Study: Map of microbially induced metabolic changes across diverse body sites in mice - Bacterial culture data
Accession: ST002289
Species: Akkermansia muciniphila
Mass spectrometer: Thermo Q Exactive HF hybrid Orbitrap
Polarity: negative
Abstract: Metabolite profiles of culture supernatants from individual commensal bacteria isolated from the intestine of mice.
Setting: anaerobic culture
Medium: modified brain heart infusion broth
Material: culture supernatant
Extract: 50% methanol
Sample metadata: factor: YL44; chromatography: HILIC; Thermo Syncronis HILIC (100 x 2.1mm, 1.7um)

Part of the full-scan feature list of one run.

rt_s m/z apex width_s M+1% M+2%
417 192.928 3.4e4 7 - -
417 154.995 3.2e4 21 - -
417 344.003 2.0e4 12 - -
417 361.105 1.8e4 9 - -
417 470.022 1.5e4 9 - -
417 664.255 1.4e4 7 - -
417 479.978 1.4e4 9 - -
417 180.066 1.4e4 6 - -
417 112.665 8.6e3 10 - -
417 113.307 7.9e3 9 - -
417 546.837 7.9e3 10 - -
417 254.161 7.7e3 5 - -
418 334.048 2.5e4 9 - -
418 402.035 2.0e4 9 - -
418 411.991 1.7e4 10 - -
418 552.856 1.1e4 7 - -
418 538.009 1.1e4 6 - -
418 328.113 1.1e4 5 - -
418 110.036 9.0e3 23 - -
418 405.085 7.7e3 5 - -
418 196.946 4.4e4 22 - -
418 534.065 3.1e4 22 - -
418 604.869 2.9e4 11 - -
418 191.928 2.4e4 42 - -
418 530.863 2.3e4 16 - -
418 656.882 2.2e4 11 - -
418 410.863 1.9e4 22 - -
418 151.996 1.8e4 22 - -
418 337.098 1.5e4 16 - -
418 672.856 1.4e4 8 - -
418 602.052 1.3e4 17 - -
418 348.894 1.2e4 18 - -
418 416.881 1.1e4 16 - -
418 290.970 9.3e3 11 - -
418 478.850 9.2e3 18 - -
418 547.965 8.2e3 7 - -
418 118.004 7.4e3 61 - -
418 605.997 7.1e3 8 - -
419 536.882 4.7e4 12 - -
419 269.111 4.2e4 18 12 -
